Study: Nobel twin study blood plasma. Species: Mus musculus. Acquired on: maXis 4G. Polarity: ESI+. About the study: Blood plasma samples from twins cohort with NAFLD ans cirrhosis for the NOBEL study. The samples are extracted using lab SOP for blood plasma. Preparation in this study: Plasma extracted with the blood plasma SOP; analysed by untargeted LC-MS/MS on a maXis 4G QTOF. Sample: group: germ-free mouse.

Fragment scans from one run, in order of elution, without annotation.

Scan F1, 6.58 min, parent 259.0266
strong (>30%): 131.0040 149.0134 166.9805 168.9776 203.0000 223.0500
medium (5-30%): 123.0892 130.9844 131.1058 132.0526 137.0923 141.9592 146.0120 155.9768 158.0340 167.0165 172.1154 182.1588 184.9878 185.0985 186.9820 190.0358 194.0951 199.0181 201.1574 205.0047 216.0042 216.9255 219.9813 224.0550 225.0466 231.0518 236.0369 240.1528
weak (<5%): 183.0971

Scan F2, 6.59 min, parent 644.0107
strong (>30%): 644.0096
medium (5-30%): 89.0610 115.9605 124.0826 133.0343 133.0854 142.0350 145.9013 156.9270 177.1133 187.0287 210.9548 237.1152 246.9193 253.9963 295.0218 369.1761 382.9677 392.4277 398.0268 421.2035 434.9312 461.0461 486.7922 486.9248 502.9765 511.8517 511.9827 516.9200 560.9186 565.6301 576.0521 605.0870 627.0972 630.6260 641.0089

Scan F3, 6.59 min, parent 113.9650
strong (>30%): 82.9952 90.9487 91.0034 92.0009 113.9655
medium (5-30%): 78.9043 80.9315 81.9968 83.0611 95.0177 97.9694 98.9799 99.9480 100.0077 100.9441 101.0073 104.0114 108.9587
weak (<5%): 84.0642 95.9745 102.9426 106.0095

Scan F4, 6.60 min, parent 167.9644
strong (>30%): 84.9608
medium (5-30%): 82.0764 88.0500 89.0622 109.0653 111.0479 123.0813 125.9879 131.0025 137.0978 139.0083 140.0312 143.9910 145.0018 148.9767 149.0147 154.9688 156.1196 157.0690 162.9857 165.0241
weak (<5%): 145.8646

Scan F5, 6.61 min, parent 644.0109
strong (>30%): 644.0115
medium (5-30%): 88.9792 115.0350 118.9946 124.0812 134.0917 172.9848 236.9671 251.0105 251.0792 253.1037 263.8427 265.0141 281.0313 299.0164 306.0843 317.2159 347.0951 373.1768 394.9089 409.4628 412.4137 415.4862 494.9794 495.0818 499.0007 500.8957 520.3496 524.5364 526.3659 530.9869 547.9689 555.0768 581.0184 583.3011 593.9661

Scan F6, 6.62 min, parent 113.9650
strong (>30%): 91.0022 100.0072 113.9642
medium (5-30%): 81.9954 82.9936 84.0178 89.0463 90.9494 92.0019 100.9428 101.0051 102.0104 103.0124 104.0097 106.0371 108.9575 109.0129
weak (<5%): 89.9788 97.9697

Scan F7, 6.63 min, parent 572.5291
strong (>30%): 139.0065 321.9269 526.5114
medium (5-30%): 112.9937 127.0159 130.9990 149.0151 151.0037 164.9801 178.9528 188.0003 195.0939 204.8932 222.0638 236.9658 247.9306 278.9349 279.9437 286.9798 289.7937 353.0388 359.8396 379.7184 400.8042 406.0806 408.1694 442.4794 454.3713 463.8324 468.2050 481.0528 497.9225 527.0145 533.0312 547.0043 557.7282

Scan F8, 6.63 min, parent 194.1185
strong (>30%): 107.9592 108.9625 135.0457 151.9498 153.9476 171.9591 194.1215
medium (5-30%): 85.9639 93.0203 95.0511 108.0488 109.9437 109.9609 115.9370 116.0306 120.9573 128.0167 130.9067 131.9750 136.0473 138.0654 146.9742 149.0124 152.9293 152.9499 154.9704 154.9913 157.9739 158.0498 159.0489 164.9902 168.9467 169.9604 170.9621 172.9493 175.0288

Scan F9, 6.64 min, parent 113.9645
strong (>30%): 90.9493 91.0020 92.0004 113.9651
medium (5-30%): 74.9887 81.9961 97.0312 97.9713 100.0095 100.9453 102.9729 103.0130 103.1092 104.0271 108.9572 111.0178
weak (<5%): 96.0454 101.0041 109.0122

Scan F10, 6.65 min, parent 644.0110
strong (>30%): 644.0121
medium (5-30%): 86.0958 89.0605 133.0861 146.0983 149.9957 177.1055 181.1610 189.0158 201.8598 204.8381 205.0220 212.1464 213.1043 244.9606 269.0518 280.9824 294.0746 305.9448 325.1807 339.8894 341.0045 406.9516 413.2635 436.8892 454.8826 456.8836 460.9720 469.4325 472.9629 477.1814 480.8756 485.2543 500.9056 585.0518 609.0969

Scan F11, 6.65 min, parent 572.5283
strong (>30%): 526.5065 527.0063
medium (5-30%): 86.0990 99.0463 110.1038 152.0565 166.1002 167.9849 177.0607 203.1823 206.9031 247.9303 251.0913 257.1537 263.1467 293.7887 299.9876 307.1465 320.9454 321.0938 348.9154 359.1180 386.9215 390.8381 402.3196 433.0296 442.2084 459.9843 484.2284 526.8025 528.5009 528.9713 535.3350 535.5135 535.9741 544.5051

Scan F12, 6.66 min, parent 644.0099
strong (>30%): 644.0013
medium (5-30%): 89.0562 115.0333 131.0037 133.0861 157.0225 166.1288 176.1507 219.9967 235.1318 239.1022 274.9869 295.0663 322.1700 328.9670 365.9529 374.4142 406.8567 419.1333 438.7643 475.8030 479.9310 482.3083 518.9044 524.9847 526.4938 528.9358 538.5261 555.0837 555.5675 555.9095 556.0051 558.7707 580.9070 627.2968 641.3556

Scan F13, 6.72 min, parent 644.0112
strong (>30%): 644.0114
medium (5-30%): 131.0038 155.0959 159.0324 221.1530 235.0081 245.0003 293.1122 308.8268 309.9331 323.6614 323.9195 332.8976 334.3671 334.8467 350.2126 394.3625 402.9567 404.8486 419.8466 461.3711 472.1493 486.8302 490.8241 493.1110 508.9966 518.8392 529.2442 538.9636 565.9321 567.1068 581.2388 604.0934 605.0105 616.9403 640.2940

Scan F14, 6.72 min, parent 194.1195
strong (>30%): 109.9618 135.0436 138.0656 151.9498 153.9496 164.9852 169.9597 194.1167
medium (5-30%): 82.9301 83.0227 83.0745 85.9453 97.9923 100.9700 107.9358 107.9648 108.9649 109.1004 110.0712 111.9462 121.9597 123.9723 137.1320 148.9866 149.0144 149.9407 150.9330 152.9334 152.9502 167.0227 170.9492 171.0382 171.9580 172.0006 174.0923 180.9111

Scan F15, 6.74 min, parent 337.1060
strong (>30%): 337.1037
medium (5-30%): 105.0253 114.9600 120.9968 130.8867 133.9703 147.0908 154.9434 161.0438 162.9690 164.9246 165.9327 178.1012 187.9821 218.8661 222.9493 225.0459 227.0589 241.1244 244.9146 252.0345 258.8824 262.9511 265.0114 299.1193 299.9164 303.9027 312.9390 314.9001 315.0397 317.8018 319.3082 321.0917 331.2156 335.1681
weak (<5%): 247.0443

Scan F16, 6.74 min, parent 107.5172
strong (>30%): 93.0222
medium (5-30%): 79.0579 82.9818 84.0161 84.9621 85.0187 86.0075 87.0046 94.0256 95.0118 103.0250
weak (<5%): 105.9554

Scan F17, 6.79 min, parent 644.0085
strong (>30%): 644.0101
medium (5-30%): 89.0670 156.8876 161.1358 174.9155 177.1250 235.1157 269.2510 273.7789 301.7096 315.3733 325.9376 339.1836 347.9467 368.9397 371.1147 377.8766 392.0391 479.1298 526.5217 531.3640 537.1440 567.1555 569.1808 570.3415 574.4612 581.0344 581.9347 582.9920 586.7919 589.7028 589.9342 596.7291 603.0217 608.4980 638.3348

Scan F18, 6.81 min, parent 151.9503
strong (>30%): 82.9479 89.0629 89.9395 107.0138 107.9594 110.9643 111.0775 111.0931 117.0082 125.9718 133.0206 133.0746 140.0585 146.9924 147.0493
medium (5-30%): 99.9505 100.9392 108.9599 123.9666 126.9724 133.9325 142.9834

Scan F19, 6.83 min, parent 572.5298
strong (>30%): 330.9633 526.5045 527.0057
medium (5-30%): 97.0301 123.0433 151.0712 166.9795 199.1232 207.0074 219.1266 241.8283 246.9165 256.9236 259.9083 279.9753 298.1557 302.9877 322.9348 325.2177 325.3812 330.8909 352.9032 357.0092 362.7289 371.2459 390.9974 394.3027 407.8892 412.9237 418.9940 423.9519 446.3706 479.9197 508.5096 553.5128 555.2136

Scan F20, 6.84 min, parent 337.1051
strong (>30%): 337.1049
medium (5-30%): 112.9928 118.0814 144.9836 146.9203 149.0149 149.0943 151.0083 156.9400 171.0620 181.0846 182.9535 184.9843 187.0586 199.0278 203.0208 227.9724 231.0229 237.1022 239.0464 246.8966 246.9859 247.0929 251.1010 262.9628 277.1496 278.9670 279.0192 279.1233 294.8864 295.1949 297.1791 308.0247 315.0982 335.0972 335.1864

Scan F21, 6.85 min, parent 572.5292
strong (>30%): 149.0128 526.5047
medium (5-30%): 124.0876 146.9757 149.9464 157.0710 176.9188 186.9952 205.0634 206.9703 218.0916 245.1043 252.8658 277.8954 302.9211 304.9273 319.2007 331.0133 339.4172 343.8111 381.3805 389.0021 406.4800 421.9665 428.0341 441.8140 457.9760 471.4686 480.8737 488.9960 505.8184 526.6323 526.7841 527.0040 531.5071 557.1628

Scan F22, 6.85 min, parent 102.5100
strong (>30%): 79.0196 88.0248 97.0302
medium (5-30%): 84.0146 100.0078
weak (<5%): 75.0119 79.0529 88.0550 90.9941 91.9993

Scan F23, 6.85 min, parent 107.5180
strong (>30%): 84.0148 87.0021 93.0206
medium (5-30%): 85.0162 86.1210 94.0200 96.0123 97.0010 102.0229 105.0156 105.0290

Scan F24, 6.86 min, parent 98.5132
strong (>30%): 87.0051 96.0102
medium (5-30%): 77.0061 78.0017 78.9994 82.9993 97.0111
weak (<5%): 81.9999 88.0033 96.0450

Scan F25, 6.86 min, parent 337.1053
strong (>30%): 337.1060
medium (5-30%): 126.0178 131.0006 149.0158 161.0307 175.0318 186.9810 193.0862 206.9902 210.0271 216.1832 225.0675 226.8811 233.0433 237.0466 239.0704 244.9936 246.0299 250.9952 253.0360 258.0232 262.9966 265.0655 268.8555 270.8800 278.9944 279.2497 281.1049 285.0902 285.9384 293.1496 304.0572 311.0273 315.0258 331.2191 335.1348

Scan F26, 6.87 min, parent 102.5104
strong (>30%): 79.0197 88.0241 97.0297
weak (<5%): 75.0122 87.9434 88.0629 88.1169 91.0015 92.0016 98.0279 100.0066 100.0347

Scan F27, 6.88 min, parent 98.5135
strong (>30%): 87.0049
medium (5-30%): 95.0191 96.0106
weak (<5%): 78.0003

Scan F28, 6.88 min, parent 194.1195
strong (>30%): 107.9604 109.9619 135.0467 151.9478 153.9518 164.9858 171.9634 194.1201
medium (5-30%): 80.0207 93.0726 98.9692 109.0649 113.9101 113.9663 118.9440 118.9639 118.9809 125.9704 130.9997 136.9221 144.9596 147.0692 148.9926 152.9268 152.9545 152.9696 153.0108 156.0214 167.0192 169.9617 170.9708 176.0374 177.1346 178.9606 180.9806 181.1407

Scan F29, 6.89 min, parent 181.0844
strong (>30%): 123.0830 139.9249 141.9599 164.9949 181.0857
medium (5-30%): 80.9497 90.9484 94.0635 96.9781 112.9559 113.9653 115.9801 118.8850 120.9150 121.0998 123.0436 125.0864 126.9279 131.9767 132.0264 135.0415 136.9527 137.0633 138.0527 139.9651 140.9509 141.9236 151.9532 152.9530 153.0080 155.9807 159.9659 160.0284 173.0160 175.9468 177.9817

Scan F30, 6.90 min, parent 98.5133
strong (>30%): 87.0043 96.0103
medium (5-30%): 82.0672 82.9932 86.0041 90.9481 95.0132

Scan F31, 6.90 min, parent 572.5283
strong (>30%): 526.5068
medium (5-30%): 80.9481 98.9812 99.9866 119.0009 137.0027 148.0999 168.1041 169.0184 185.0163 204.9850 227.9368 229.9223 230.9222 237.9711 242.9284 305.1844 312.9319 321.0001 342.0345 354.8828 393.3045 397.3860 403.9916 418.9816 422.7761 423.0391 440.9183 447.8724 511.0786 527.0000 527.5039 538.0056 542.9960 547.0131 553.0091

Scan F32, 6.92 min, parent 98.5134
strong (>30%): 87.0055 96.0104
medium (5-30%): 78.0010 82.0007 82.9971 95.0165
weak (<5%): 90.9470

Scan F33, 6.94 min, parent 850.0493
strong (>30%): 808.0047
medium (5-30%): 119.0465 155.0715 164.9867 169.9616 190.9546 196.0331 227.9295 229.9404 234.9674 244.9918 247.9391 249.0195 266.0316 277.1114 297.9226 322.2856 352.0023 431.0301 463.2795 465.6612 501.2738 523.9517 553.8480 571.8990 574.6716 582.9486 587.0093 616.7440 635.8885 654.7528 675.9785 698.8991 704.2607 808.9807 810.0211

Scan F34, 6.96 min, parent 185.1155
strong (>30%): 185.1152
medium (5-30%): 84.9619 97.9934 98.9692 102.0186 102.8986 105.0684 105.9330 110.9136 113.9607 114.9608 117.0385 118.9777 121.9156 125.0329 127.1112 132.9569 133.9743 141.9605 142.9612 143.9245 145.0442 145.1079 149.0112 153.9524 154.9353 156.0744 159.9684 160.9734 161.9344 161.9487 163.0082 163.1163 164.9868 179.9859 181.1176

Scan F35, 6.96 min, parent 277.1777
strong (>30%): 277.1815
medium (5-30%): 95.0532 120.9597 123.0828 141.0715 146.9730 149.0129 150.8972 160.9309 167.9390 179.9714 184.9476 191.0022 191.0332 194.9875 195.0137 195.9018 200.9647 206.9589 207.0269 211.9885 212.9924 218.9633 221.0537 230.0012 235.1744 237.8849 238.0058 240.9520 240.9756 249.7904 251.0091 253.1119 258.0933 259.0287 275.2637

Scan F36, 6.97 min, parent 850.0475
strong (>30%): 808.0014
medium (5-30%): 140.0197 155.9820 157.1044 187.9471 227.9294 251.0101 257.9516 258.9639 265.0038 267.1195 288.0041 300.9309 329.9729 332.8772 337.3988 339.9365 359.9417 399.8593 402.9375 458.9452 465.1277 484.8356 487.9801 517.4351 523.2344 533.7716 558.0244 622.0272 653.7103 657.8724 675.9987 736.9224 804.0023 809.0074 850.0540

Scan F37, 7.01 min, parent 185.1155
strong (>30%): 143.9178 143.9582 185.1152
medium (5-30%): 84.9604 95.0874 98.9729 109.0656 111.9679 114.9619 115.9639 119.9774 122.9636 124.1220 131.9741 132.0120 132.9643 133.9801 141.9626 142.9262 142.9795 143.9984 145.1081 151.1146 154.9345 155.9746 159.9492 160.9734 162.0919 163.0030 163.1110 163.9361 166.9818 173.9851 180.0236 180.9964 181.1274

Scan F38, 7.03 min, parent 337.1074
strong (>30%): 337.1097
medium (5-30%): 99.9872 100.0791 123.0810 131.0022 137.0136 148.9857 151.0037 157.0187 169.0443 169.2018 178.9829 184.9921 214.9247 221.9021 224.0872 235.1739 244.9789 251.0910 252.9242 265.0550 265.1159 267.0850 283.0621 285.0657 286.0114 293.1963 293.9222 297.1396 301.0780 312.9836 315.1514 319.9276 332.2150 335.1751 335.2231

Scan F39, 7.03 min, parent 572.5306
strong (>30%): 352.9959 526.5067
medium (5-30%): 131.0050 152.9798 154.0255 185.0150 224.1554 229.9289 238.9507 247.9353 250.9167 251.9621 253.1223 296.8512 298.9825 303.9721 328.9418 353.3253 371.2240 371.8682 383.0983 383.2288 402.8716 437.4047 440.0083 505.1334 508.2872 510.4533 527.4814 528.1951 532.0501 535.4915 545.9443 547.0198 549.0045 553.1343

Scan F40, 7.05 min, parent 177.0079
strong (>30%): 131.0020 149.0144 150.0196
medium (5-30%): 82.9830 84.9629 98.9767 111.0644 118.0270 122.0289 125.0301 131.9788 154.0631 154.9408 159.0197 159.9785 161.9819 164.0032 167.0271 170.9954 177.0080
